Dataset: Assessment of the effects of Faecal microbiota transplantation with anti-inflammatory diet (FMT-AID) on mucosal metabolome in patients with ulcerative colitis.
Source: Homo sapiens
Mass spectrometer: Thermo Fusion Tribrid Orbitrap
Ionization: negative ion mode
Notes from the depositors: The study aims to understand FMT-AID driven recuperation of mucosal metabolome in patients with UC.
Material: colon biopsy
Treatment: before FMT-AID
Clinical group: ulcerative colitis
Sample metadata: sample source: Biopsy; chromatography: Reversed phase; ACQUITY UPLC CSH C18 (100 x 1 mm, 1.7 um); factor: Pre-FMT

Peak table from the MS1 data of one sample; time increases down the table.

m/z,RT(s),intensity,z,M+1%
196.9852,369,1.7e4,-,-
138.9801,369,1.2e4,-,-
476.5580,369,1.1e4,-,-
662.1578,369,1.0e4,-,-
469.5914,369,9.9e3,-,-
444.2466,369,8.6e3,-,-
668.3202,369,8.6e3,-,-
277.8769,369,7.8e3,-,-
88.0120,369,7.6e3,-,-
169.0142,370,3.3e4,-,-
372.9016,370,2.6e4,-,-
246.8866,370,2.4e4,-,-
289.8856,370,1.5e4,-,-
306.9377,370,1.5e4,-,-
166.9243,370,1.4e4,-,-
462.0671,370,1.2e4,-,-
385.8738,370,1.0e4,-,-
262.9119,370,1.0e4,-,-
238.9318,370,1.0e4,-,-
139.0399,370,9.6e3,-,-
181.0506,370,9.4e3,-,-
385.2095,370,9.2e3,-,-
289.9343,370,8.4e3,-,-
300.9023,370,8.2e3,-,-
208.0544,370,8.0e3,-,-
327.8594,370,8.0e3,-,-
129.9756,372,7.0e4,-,-
123.0086,372,4.0e4,-,-
364.1516,372,1.8e4,-,-
228.9603,372,1.7e4,-,-
298.1774,372,1.7e4,-,-
428.2154,372,1.6e4,-,-
508.8766,372,1.2e4,-,-
196.0615,372,1.2e4,-,-
344.2193,372,1.1e4,-,-
176.9521,372,9.1e3,-,-
259.9338,372,8.8e3,-,-
488.1712,372,8.8e3,-,-
113.0606,372,8.5e3,-,-
271.9294,372,8.3e3,-,-
268.8686,372,8.1e3,-,-
399.2252,372,8.1e3,-,-
212.9975,372,7.7e3,-,-
652.0815,372,7.4e3,-,-
178.0509,374,8.0e4,-,-
411.1272,374,3.9e4,-,-
242.0671,374,3.7e4,-,-
256.9553,374,3.4e4,-,-
112.9990,374,2.0e4,-,-
500.3093,374,2.0e4,-,-
174.0020,374,2.0e4,-,-
240.0515,374,1.8e4,-,-
174.9514,374,1.5e4,-,-
387.2252,374,1.3e4,-,-
228.0515,374,1.2e4,-,-
518.2835,374,1.2e4,-,-
401.2044,374,1.0e4,-,-
286.9700,374,9.6e3,-,-
146.9232,376,3.5e4,-,-
148.0403,376,3.3e4,-,-
413.2408,376,3.2e4,-,-
787.4579,376,2.8e4,1,46
369.2145,376,2.3e4,-,-
413.2045,376,2.1e4,-,-
514.8936,376,1.2e4,-,-
132.8677,376,1.1e4,-,-
415.2199,376,1.0e4,-,-
109.0293,376,9.0e3,-,-
290.0672,376,8.5e3,-,-
201.0769,376,8.0e3,-,-
183.0662,376,7.4e3,-,-
224.9993,376,7.3e3,-,-
233.1032,378,3.5e4,-,-
445.2307,378,3.0e4,-,-
124.0402,378,2.4e4,-,-
763.3572,378,2.3e4,2,86
129.9362,378,2.0e4,-,-
564.3156,378,1.8e4,-,-
226.9661,378,1.5e4,-,-
221.0104,378,1.5e4,-,-
215.9218,378,9.9e3,-,-
411.2252,378,9.7e3,-,-
254.9171,378,8.9e3,-,-
443.8656,378,8.7e3,-,-
208.0252,378,7.9e3,-,-
159.8938,378,7.6e3,-,-
100.0038,378,7.1e3,-,-
310.9312,379,8.8e4,-,-
252.0879,379,8.2e4,-,-
166.0509,379,2.9e4,-,-
169.9917,379,2.4e4,-,-
440.8891,379,2.1e4,-,-
315.0964,379,1.9e4,-,-
286.1774,379,1.8e4,-,-
232.9149,379,1.7e4,-,-
460.1076,379,1.6e4,-,-
136.0403,379,1.1e4,-,-
457.0470,379,1.0e4,-,-
126.0018,379,9.9e3,-,-
188.9863,379,7.8e3,-,-
